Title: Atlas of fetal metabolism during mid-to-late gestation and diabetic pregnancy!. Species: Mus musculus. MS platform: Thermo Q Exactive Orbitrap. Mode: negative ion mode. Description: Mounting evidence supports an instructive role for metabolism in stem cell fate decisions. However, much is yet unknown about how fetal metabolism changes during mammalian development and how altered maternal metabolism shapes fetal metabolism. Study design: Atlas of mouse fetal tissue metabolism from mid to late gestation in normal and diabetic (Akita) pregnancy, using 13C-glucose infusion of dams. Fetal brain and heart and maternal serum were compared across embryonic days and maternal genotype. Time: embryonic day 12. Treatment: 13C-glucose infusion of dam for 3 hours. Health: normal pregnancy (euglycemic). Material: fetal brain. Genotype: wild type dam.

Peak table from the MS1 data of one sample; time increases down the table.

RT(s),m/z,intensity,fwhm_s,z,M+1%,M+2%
1076,421.849,3.8e4,14,-,-,-
1076,338.884,3.7e4,10,-,-,-
1076,371.869,3.5e4,14,-,-,-
1076,388.864,3.4e4,14,-,-,-
1076,474.831,2.4e4,17,-,-,-
1076,436.843,2.0e4,17,-,-,-
1076,331.893,2.0e4,17,-,-,-
1076,500.811,1.9e4,17,-,-,-
1076,94.989,1.8e4,48,-,-,-
1076,374.872,1.6e4,20,-,-,-
1076,94.982,1.5e4,41,-,-,-
1079,372.892,7.1e4,37,-,-,-
1079,364.872,6.3e4,24,-,-,-
1079,356.884,5.9e4,23,-,-,-
1079,409.866,5.9e4,17,-,-,-
1079,438.864,5.5e4,27,-,-,-
1079,336.888,5.5e4,20,-,-,-
1079,384.875,4.2e4,17,-,-,-
1079,442.851,4.1e4,14,-,-,-
1079,333.898,3.9e4,24,-,-,-
1079,389.869,3.9e4,17,-,-,-
1079,478.856,3.7e4,30,-,-,-
1079,503.822,3.5e4,20,-,-,-
1079,346.887,3.4e4,27,-,-,-
1079,424.852,3.1e4,14,-,-,-
1079,184.931,2.1e4,20,-,-,-
1079,576.800,2.1e4,27,-,-,-
1079,434.854,1.5e4,14,-,-,-
1082,100.995,9.3e4,24,-,-,-
1082,182.991,8.5e4,61,-,-,-
1082,373.884,6.5e4,20,-,-,-
1082,462.848,5.2e4,17,-,-,-
1082,397.858,4.9e4,23,-,-,-
1082,399.869,4.6e4,31,-,-,-
1082,495.835,4.6e4,30,-,-,-
1082,450.841,4.4e4,27,-,-,-
1082,366.884,4.3e4,41,-,-,-
1082,515.829,3.9e4,27,-,-,-
1082,556.804,3.8e4,17,-,-,-
1082,452.851,3.6e4,34,-,-,-
1082,523.819,3.5e4,24,-,-,-
1082,386.880,3.5e4,24,-,-,-
1082,101.979,3.2e4,41,-,-,-
1082,568.812,2.6e4,13,-,-,-
1082,313.902,2.5e4,27,-,-,-
1082,472.848,2.5e4,24,-,-,-
1082,432.857,2.2e4,24,-,-,-
1082,439.862,1.9e4,24,-,-,-
1082,396.861,1.5e4,13,-,-,-
1082,544.826,1.5e4,14,-,-,-
1086,100.995,1.3e5,13,-,-,-
1086,401.369,9.9e4,31,-,-,-
1086,314.899,7.6e4,31,-,-,-
1086,538.819,6.6e4,24,-,-,-
1086,505.833,5.4e4,24,-,-,-
1086,485.837,5.1e4,17,-,-,-
1086,419.865,4.2e4,27,-,-,-
1086,122.960,4.0e4,30,-,-,-
1086,548.815,3.6e4,27,-,-,-
1086,644.783,3.3e4,24,-,-,-
1086,591.801,3.1e4,27,-,-,-
1086,768.735,2.7e4,27,-,-,-
1086,611.797,2.5e4,24,-,-,-
1086,578.812,2.3e4,17,-,-,-
1086,732.758,2.2e4,20,-,-,-
1086,144.993,2.0e4,38,-,-,-
1086,621.793,1.8e4,17,-,-,-
1089,546.823,2.0e5,34,-,-,-
1089,685.771,1.9e5,27,1,21,-
1089,632.790,1.7e5,27,1,18,-
1089,654.785,1.6e5,27,-,-,-
1089,908.704,1.1e5,27,-,-,-
1089,453.849,9.0e4,27,-,-,-
1089,368.383,8.5e4,31,2,61,-
1089,122.980,8.1e4,34,-,-,-
1089,601.803,8.0e4,27,-,-,-
1089,707.767,8.0e4,27,-,-,-
1089,348.387,7.9e4,34,2,64,-
1089,696.774,7.1e4,24,-,-,-
1089,666.278,6.8e4,24,-,-,-
1089,838.054,6.2e4,20,-,-,-
1089,760.749,6.0e4,24,-,-,-
1089,860.044,5.3e4,20,-,-,-
1089,652.788,4.9e4,31,-,-,-
1089,813.731,4.8e4,20,-,-,-
1089,590.813,4.8e4,27,-,-,-
1089,580.311,4.8e4,24,2,62,-
1089,719.261,4.5e4,24,2,74,-
1089,866.713,4.5e4,24,-,-,-
1089,873.376,4.4e4,20,-,-,-
1089,558.815,3.8e4,24,-,-,-
1089,633.293,3.8e4,17,2,77,-
1089,950.686,3.8e4,20,-,-,-
1089,441.862,3.8e4,34,-,-,-
1089,711.431,3.7e4,13,-,-,-
1089,295.404,3.6e4,24,-,-,-
1089,560.314,3.5e4,24,2,109,-
1089,855.723,3.4e4,20,-,-,-
1089,664.779,3.2e4,20,-,-,-
1089,655.287,3.1e4,24,-,-,-
1089,788.734,3.1e4,20,-,-,-
1089,817.394,2.9e4,13,-,-,-
1089,184.952,2.5e4,151,-,-,-
1089,792.240,2.4e4,17,-,-,-
1089,739.258,2.4e4,20,2,137,-
1089,91.637,2.2e4,17,-,-,-
1092,738.754,1.7e5,24,1,19,-
1092,771.741,1.6e5,24,-,-,-
1092,484.849,1.5e5,34,-,-,-
1092,791.737,1.2e5,24,-,-,-
1092,122.961,1.0e5,27,-,-,-
1092,526.826,9.5e4,27,-,-,-
1092,182.955,9.3e4,79,-,-,-
1092,897.703,9.1e4,20,-,-,-
1092,844.719,8.4e4,20,-,-,-
1092,789.401,8.1e4,20,-,-,-
1092,683.437,7.9e4,20,-,-,-
1092,123.004,7.7e4,10,-,-,-
1092,877.705,6.8e4,24,1,46,-
1092,767.412,6.3e4,20,-,-,-
1092,178.974,6.1e4,41,-,-,-
1092,613.297,5.7e4,27,2,103,-
1092,643.795,5.3e4,24,-,-,-
1092,749.758,4.9e4,24,-,-,-
1092,983.669,4.5e4,20,-,-,-
1092,686.275,4.4e4,20,2,92,-
1092,100.970,4.3e4,38,-,-,-
1092,122.948,3.7e4,27,-,-,-
1092,780.758,3.2e4,13,-,-,-
1092,724.771,3.0e4,24,-,-,-
1092,144.927,2.9e4,31,-,-,-
1092,758.750,2.8e4,27,-,-,-
1092,184.994,2.7e4,30,-,-,-
1092,114.957,2.6e4,48,-,-,-
1092,716.786,2.4e4,17,-,-,-
1092,241.216,2.4e4,48,-,-,-
1092,79.863,1.7e4,17,-,-,-
1096,100.957,1.9e5,21,-,-,-
1096,122.929,1.6e5,17,-,-,-
1096,266.929,1.3e5,48,-,-,-
1096,100.981,1.2e5,27,-,-,-
1096,246.942,1.2e5,21,-,-,-
1096,802.737,9.7e4,24,-,-,-
1096,188.868,8.9e4,17,-,-,-
1096,100.995,8.4e4,51,-,-,-
1096,754.080,7.8e4,20,-,-,-
1096,165.972,7.3e4,27,-,-,-
1096,732.090,7.2e4,17,-,-,-
1096,188.947,6.5e4,27,-,-,-
1096,100.988,5.6e4,37,-,-,-
1096,166.898,5.5e4,17,-,-,-
1096,253.926,5.3e4,24,-,-,-
1096,184.899,4.7e4,21,-,-,-
1096,228.838,4.7e4,17,-,-,-
1096,140.932,4.7e4,27,-,-,-
1096,648.116,4.7e4,17,-,-,-
1096,122.972,4.5e4,24,-,-,-
1096,100.977,4.4e4,21,-,-,-
1096,183.024,4.3e4,31,-,-,-
1096,188.967,4.1e4,30,-,-,-
1096,141.020,4.1e4,24,-,-,-
1096,84.989,3.9e4,34,-,-,-
1096,895.365,3.8e4,17,-,-,-
1096,122.956,3.7e4,24,-,-,-
1096,100.990,3.5e4,27,-,-,-
1096,188.912,3.5e4,27,-,-,-
1096,122.974,3.4e4,24,-,-,-
1096,292.908,3.0e4,48,-,-,-
1096,206.870,2.8e4,17,-,-,-
1096,769.768,2.8e4,20,-,-,-
1096,182.945,2.7e4,54,-,-,-
1096,166.979,2.7e4,27,-,-,-
1096,162.903,2.6e4,17,-,-,-
1096,228.969,2.5e4,27,-,-,-
1096,122.958,2.5e4,17,-,-,-
1096,249.149,2.4e4,65,-,-,-
1096,864.711,2.3e4,17,-,-,-
1096,140.995,2.1e4,27,-,-,-
1096,166.021,2.1e4,35,-,-,-
1099,100.000,2.3e5,31,-,-,-
1099,134.984,1.8e5,44,-,-,-
1099,277.924,1.7e5,27,-,-,-
1099,268.924,1.6e5,24,-,-,-
1099,378.885,1.5e5,30,-,-,-
1099,237.931,1.5e5,24,-,-,-
1099,187.954,9.5e4,21,-,-,-
1099,356.903,9.5e4,24,-,-,-
1099,147.961,9.0e4,27,-,-,-
1099,82.973,8.6e4,34,-,-,-
1099,160.963,8.6e4,41,-,-,-
1099,124.000,7.1e4,34,-,-,-
1099,343.895,5.5e4,34,-,-,-
1099,81.990,5.2e4,37,-,-,-
1099,143.031,4.9e4,38,-,-,-
1099,204.970,4.7e4,21,-,-,-
1099,250.939,4.5e4,21,-,-,-
1099,293.919,3.8e4,27,-,-,-
1099,852.712,3.6e4,27,-,-,-
1099,168.972,3.5e4,24,-,-,-
1099,810.729,3.2e4,24,-,-,-
